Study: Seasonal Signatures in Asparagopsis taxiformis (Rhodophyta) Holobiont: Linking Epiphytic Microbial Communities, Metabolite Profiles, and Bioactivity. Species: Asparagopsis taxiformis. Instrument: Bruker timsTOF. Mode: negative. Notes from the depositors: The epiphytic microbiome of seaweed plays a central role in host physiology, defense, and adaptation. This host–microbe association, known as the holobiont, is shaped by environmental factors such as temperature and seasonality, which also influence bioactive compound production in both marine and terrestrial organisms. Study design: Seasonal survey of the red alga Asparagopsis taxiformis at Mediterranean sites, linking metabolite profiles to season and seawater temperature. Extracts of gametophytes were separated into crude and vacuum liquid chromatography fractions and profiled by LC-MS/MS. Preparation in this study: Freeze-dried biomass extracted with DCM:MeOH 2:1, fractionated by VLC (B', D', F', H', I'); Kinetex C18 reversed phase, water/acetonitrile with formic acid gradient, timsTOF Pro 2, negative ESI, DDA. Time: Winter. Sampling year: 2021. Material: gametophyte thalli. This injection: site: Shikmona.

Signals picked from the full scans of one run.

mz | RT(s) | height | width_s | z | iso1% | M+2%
275.2021 | 457 | 1.7e4 | 7 | 1 | 23 | -
313.2389 | 458 | 4.8e4 | 7 | 1 | 17 | -
297.2439 | 460 | 1.0e5 | 10 | 1 | 20 | -
381.2320 | 460 | 2.2e4 | 7 | 1 | 19 | -
473.2827 | 461 | 2.6e4 | 6 | 1 | 32 | -
251.2019 | 462 | 5.2e4 | 10 | 1 | 17 | -
409.2268 | 464 | 1.9e4 | 7 | 1 | 18 | -
299.2019 | 465 | 6.1e5 | 7 | 1 | 22 | 3
623.4162 | 465 | 1.1e4 | 7 | 1 | 39 | -
425.2579 | 465 | 9.2e3 | 6 | - | - | -
321.2107 | 467 | 5.9e4 | 6 | 1 | 20 | -
281.2492 | 467 | 5.0e3 | 7 | - | - | -
289.0095 | 468 | 2.2e4 | 7 | 1 | 13 | -
469.2840 | 468 | 6.2e3 | 7 | - | - | -
233.1548 | 472 | 5.5e4 | 7 | 1 | 18 | -
239.2019 | 472 | 1.2e4 | 10 | - | - | -
415.3215 | 472 | 5.9e3 | 7 | - | - | -
309.2437 | 472 | 4.9e3 | 11 | - | - | -
255.2331 | 473 | 6.7e4 | 12 | 1 | 17 | -
391.2490 | 473 | 7.4e3 | 7 | - | - | -
433.2589 | 473 | 7.1e3 | 7 | - | - | -
347.2258 | 473 | 5.3e3 | 7 | - | - | -
419.2803 | 475 | 4.3e4 | 10 | 1 | 25 | 6
567.2967 | 475 | 8.4e3 | 7 | - | - | -
227.2019 | 479 | 2.2e6 | 6 | 1 | 14 | 1
301.2176 | 479 | 8.0e4 | 9 | 1 | 23 | 3
557.4977 | 479 | 7.3e3 | 6 | 1 | 50 | -
491.3228 | 481 | 3.5e4 | 8 | 1 | 29 | -
551.3437 | 481 | 3.1e4 | 6 | 1 | 29 | -
527.2996 | 481 | 1.1e4 | 6 | - | - | -
513.3046 | 481 | 8.5e3 | 8 | - | - | -
537.3284 | 481 | 5.0e3 | 8 | - | - | -
568.8958 | 482 | 1.1e4 | 6 | - | - | -
566.8979 | 482 | 8.7e3 | 6 | - | - | -
570.8931 | 482 | 5.3e3 | 6 | - | - | -
447.2747 | 482 | 4.8e3 | 6 | - | - | -
365.2370 | 484 | 1.7e4 | 7 | - | - | -
627.2969 | 484 | 1.5e4 | 7 | 1 | 41 | -
433.1221 | 484 | 4.9e3 | 5 | - | - | -
277.2176 | 485 | 9.0e4 | 8 | 1 | 19 | 2
